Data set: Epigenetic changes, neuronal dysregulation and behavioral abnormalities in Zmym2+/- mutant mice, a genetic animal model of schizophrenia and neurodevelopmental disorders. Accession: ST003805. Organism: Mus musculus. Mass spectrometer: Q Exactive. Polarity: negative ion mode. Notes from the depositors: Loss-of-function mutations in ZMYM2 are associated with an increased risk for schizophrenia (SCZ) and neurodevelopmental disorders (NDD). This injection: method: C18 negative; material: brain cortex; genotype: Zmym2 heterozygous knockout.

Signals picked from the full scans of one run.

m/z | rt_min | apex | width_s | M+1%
98.956 | 8.01 | 5.9e5 | 6 | -
96.969 | 8.03 | 3.1e5 | 2 | -
98.956 | 8.05 | 5.6e5 | 6 | -
146.963 | 8.05 | 3.1e5 | 4 | -
122.976 | 8.07 | 9.1e5 | 4 | -
109.004 | 8.07 | 1.4e6 | 7 | -
140.986 | 8.07 | 5.7e5 | 5 | -
129.976 | 8.07 | 5.5e5 | 18 | -
96.969 | 8.09 | 3.3e5 | 2 | -
109.004 | 8.10 | 1.4e6 | 3 | -
122.976 | 8.10 | 9.2e5 | 2 | 3
89.024 | 8.10 | 9.2e5 | 5 | -
231.894 | 8.10 | 6.6e5 | 557 | -
88.988 | 8.10 | 4.8e5 | 5 | -
109.004 | 8.16 | 1.5e6 | 2 | -
98.956 | 8.16 | 5.7e5 | 16 | -
140.986 | 8.16 | 5.8e5 | 7 | -
89.024 | 8.17 | 9.0e5 | 6 | -
333.207 | 8.18 | 3.4e5 | 10 | 22
109.004 | 8.21 | 1.4e6 | 4 | -
215.165 | 8.24 | 5.9e5 | 14 | -
351.217 | 8.24 | 5.5e5 | 10 | -
117.019 | 8.24 | 3.8e5 | 6 | -
96.969 | 8.25 | 3.1e5 | 1 | -
89.024 | 8.26 | 9.2e5 | 5 | -
109.004 | 8.29 | 1.5e6 | 4 | -
122.976 | 8.29 | 9.4e5 | 1 | -
129.976 | 8.29 | 6.4e5 | 14 | -
140.986 | 8.29 | 5.8e5 | 5 | -
109.004 | 8.33 | 1.5e6 | 2 | -
122.976 | 8.33 | 8.7e5 | 3 | -
146.962 | 8.33 | 3.4e5 | 2 | -
89.024 | 8.33 | 9.2e5 | 10 | -
109.004 | 8.35 | 1.5e6 | 7 | -
365.233 | 8.35 | 1.3e6 | 11 | -
87.925 | 8.35 | 5.5e5 | 18 | -
103.920 | 8.35 | 3.9e5 | 25 | -
117.019 | 8.35 | 4.0e5 | 10 | -
146.963 | 8.36 | 3.0e5 | 1 | -
366.236 | 8.36 | 2.9e5 | 11 | -
140.986 | 8.40 | 5.5e5 | 4 | -
146.962 | 8.40 | 3.3e5 | 3 | -
122.976 | 8.41 | 8.9e5 | 2 | -
96.969 | 8.41 | 3.1e5 | 7 | -
98.956 | 8.42 | 5.2e5 | 1 | -
146.962 | 8.43 | 2.6e5 | 1 | -
367.248 | 8.44 | 1.9e6 | 11 | -
88.988 | 8.45 | 4.1e5 | 1 | -
98.956 | 8.46 | 5.4e5 | 3 | -
146.963 | 8.46 | 3.0e5 | 3 | -
122.976 | 8.46 | 9.3e5 | 2 | 3
117.019 | 8.46 | 4.1e5 | 24 | -
385.092 | 8.48 | 1.4e6 | 11 | 21
112.986 | 8.48 | 1.2e6 | 7 | -
88.988 | 8.48 | 4.7e5 | 4 | -
368.252 | 8.48 | 4.4e5 | 10 | -
98.956 | 8.51 | 5.1e5 | 4 | -
112.986 | 8.52 | 1.0e6 | 2 | -
122.976 | 8.53 | 9.5e5 | 2 | -
140.986 | 8.54 | 5.4e5 | 2 | -
98.956 | 8.54 | 5.4e5 | 2 | -
88.988 | 8.54 | 4.3e5 | 5 | -
122.976 | 8.54 | 9.5e5 | 4 | 2
89.024 | 8.55 | 8.7e5 | 5 | -
140.986 | 8.55 | 5.1e5 | 2 | -
87.925 | 8.56 | 5.4e5 | 19 | -
140.986 | 8.60 | 5.3e5 | 1 | -
98.956 | 8.60 | 5.3e5 | 3 | -
146.963 | 8.60 | 3.0e5 | 3 | -
188.912 | 8.60 | 3.1e5 | 556 | -
112.986 | 8.62 | 1.1e6 | 6 | 2
103.920 | 8.62 | 3.5e5 | 58 | -
315.181 | 8.62 | 6.3e5 | 11 | 16
140.986 | 8.62 | 5.4e5 | 1 | -
88.988 | 8.63 | 4.3e5 | 5 | -
140.986 | 8.64 | 5.0e5 | 2 | -
122.976 | 8.66 | 8.3e5 | 2 | -
89.024 | 8.67 | 8.9e5 | 7 | -
387.286 | 8.67 | 2.8e5 | 10 | -
243.160 | 8.71 | 1.2e6 | 10 | -
122.976 | 8.71 | 9.5e5 | 2 | -
89.024 | 8.71 | 8.8e5 | 8 | -
88.988 | 8.71 | 4.5e5 | 2 | -
140.986 | 8.71 | 5.4e5 | 3 | -
98.956 | 8.71 | 5.3e5 | 6 | -
88.988 | 8.73 | 4.1e5 | 32 | -
122.976 | 8.74 | 9.1e5 | 2 | -
140.986 | 8.74 | 5.1e5 | 5 | -
98.956 | 8.75 | 5.1e5 | 2 | -
146.963 | 8.76 | 3.2e5 | 3 | -
146.963 | 8.78 | 3.2e5 | 3 | -
122.976 | 8.78 | 8.9e5 | 2 | -
122.976 | 8.82 | 8.8e5 | 2 | -
140.986 | 8.82 | 5.4e5 | 2 | -
140.986 | 8.83 | 4.9e5 | 1 | -
89.024 | 8.84 | 8.4e5 | 2 | -
146.963 | 8.85 | 3.0e5 | 3 | -
98.956 | 8.86 | 4.9e5 | 7 | -
140.986 | 8.86 | 5.3e5 | 3 | -
481.041 | 8.87 | 3.0e5 | 11 | -
87.925 | 8.91 | 5.0e5 | 80 | -
122.976 | 8.91 | 1.1e6 | 5 | -
140.986 | 8.91 | 5.6e5 | 2 | -
117.019 | 8.91 | 4.2e5 | 38 | -
146.963 | 8.92 | 3.8e5 | 2 | -
140.986 | 8.94 | 5.2e5 | 1 | -
89.024 | 8.95 | 8.3e5 | 6 | -
129.976 | 8.96 | 6.2e5 | 162 | -
150.963 | 8.96 | 3.6e5 | 13 | -
112.986 | 8.96 | 1.3e6 | 48 | -
140.986 | 8.96 | 5.6e5 | 2 | -
140.986 | 8.99 | 5.0e5 | 3 | -
122.976 | 9.00 | 8.7e5 | 3 | -
96.969 | 9.00 | 3.1e5 | 2 | -
122.976 | 9.03 | 8.5e5 | 1 | -
146.963 | 9.04 | 3.0e5 | 3 | -
140.986 | 9.06 | 5.0e5 | 5 | -
229.181 | 9.08 | 2.7e5 | 12 | 16
146.963 | 9.10 | 2.8e5 | 3 | -
325.202 | 9.10 | 4.8e5 | 11 | -
122.000 | 9.10 | 3.1e5 | 68 | -
140.986 | 9.12 | 4.9e5 | 2 | -
122.976 | 9.13 | 8.8e5 | 1 | -
140.986 | 9.15 | 5.0e5 | 2 | -
146.963 | 9.16 | 2.8e5 | 2 | -
122.976 | 9.16 | 9.2e5 | 2 | 3
395.299 | 9.17 | 3.8e5 | 11 | 18
146.963 | 9.17 | 2.7e5 | 2 | -
394.296 | 9.19 | 1.6e6 | 11 | -
122.976 | 9.19 | 9.1e5 | 2 | -
140.986 | 9.19 | 5.2e5 | 3 | -
89.024 | 9.20 | 7.9e5 | 2 | -
122.976 | 9.21 | 8.9e5 | 4 | -
96.969 | 9.23 | 3.0e5 | 5 | -
146.963 | 9.24 | 2.9e5 | 4 | -
150.963 | 9.25 | 3.1e5 | 7 | -
122.976 | 9.27 | 8.7e5 | 1 | -
98.956 | 9.28 | 5.1e5 | 5 | -
140.986 | 9.28 | 5.0e5 | 6 | -
457.150 | 9.28 | 2.5e6 | 11 | 27
88.988 | 9.30 | 3.7e5 | 10 | -
89.024 | 9.30 | 8.2e5 | 10 | 3
150.963 | 9.30 | 3.5e5 | 11 | -
122.976 | 9.31 | 9.6e5 | 3 | -
96.969 | 9.32 | 3.2e5 | 4 | -
293.176 | 9.35 | 7.8e5 | 11 | 18
98.956 | 9.36 | 5.0e5 | 4 | -
122.976 | 9.39 | 9.6e5 | 6 | -
98.956 | 9.39 | 5.1e5 | 5 | -
122.976 | 9.44 | 9.2e5 | 3 | -
140.986 | 9.44 | 4.7e5 | 6 | -
96.969 | 9.44 | 3.1e5 | 4 | -
89.024 | 9.45 | 8.0e5 | 5 | -
112.986 | 9.47 | 1.2e6 | 4 | -
202.941 | 9.47 | 4.1e5 | 343 | -
146.963 | 9.47 | 3.2e5 | 1 | -
257.176 | 9.48 | 6.7e5 | 11 | -
122.976 | 9.49 | 9.0e5 | 5 | -
96.969 | 9.50 | 3.1e5 | 4 | -
89.024 | 9.51 | 7.9e5 | 2 | -
112.986 | 9.52 | 1.2e6 | 4 | -
140.986 | 9.52 | 4.8e5 | 4 | -
98.956 | 9.52 | 4.8e5 | 11 | -
96.969 | 9.55 | 2.6e5 | 2 | -
122.976 | 9.61 | 8.8e5 | 5 | 3
89.024 | 9.61 | 7.8e5 | 5 | -
309.170 | 9.62 | 9.3e5 | 12 | 18
140.986 | 9.62 | 5.1e5 | 5 | -
150.963 | 9.62 | 3.2e5 | 16 | -
122.000 | 9.64 | 3.7e5 | 29 | -
89.024 | 9.65 | 7.6e5 | 1 | -
122.976 | 9.65 | 8.9e5 | 5 | -
118.918 | 9.67 | 7.2e5 | 99 | -
140.986 | 9.67 | 4.5e5 | 3 | -
117.019 | 9.67 | 3.8e5 | 10 | -
112.986 | 9.67 | 1.2e6 | 5 | -
348.226 | 9.70 | 2.8e5 | 11 | -
347.222 | 9.72 | 1.3e6 | 11 | -
140.986 | 9.73 | 4.2e5 | 2 | -
112.986 | 9.78 | 1.1e6 | 4 | -
98.956 | 9.78 | 4.5e5 | 110 | -
140.986 | 9.78 | 4.4e5 | 5 | -
117.019 | 9.78 | 3.9e5 | 16 | -
122.976 | 9.80 | 8.9e5 | 6 | -
152.986 | 9.80 | 3.1e5 | 11 | -
89.024 | 9.81 | 7.7e5 | 8 | 4
150.963 | 9.81 | 3.2e5 | 69 | -
118.918 | 9.82 | 7.2e5 | 3 | -
243.196 | 9.84 | 7.1e5 | 12 | -
140.986 | 9.86 | 4.5e5 | 2 | -
239.129 | 9.86 | 3.9e5 | 10 | -
195.139 | 9.86 | 3.4e5 | 12 | 14
118.918 | 9.86 | 7.4e5 | 17 | -
89.024 | 9.90 | 7.5e5 | 7 | -
122.976 | 9.91 | 8.9e5 | 5 | -
140.986 | 9.92 | 4.0e5 | 2 | -
343.212 | 9.93 | 4.7e5 | 11 | -
140.986 | 9.94 | 4.3e5 | 4 | -
122.976 | 9.95 | 8.0e5 | 1 | -
122.976 | 9.98 | 8.7e5 | 2 | -
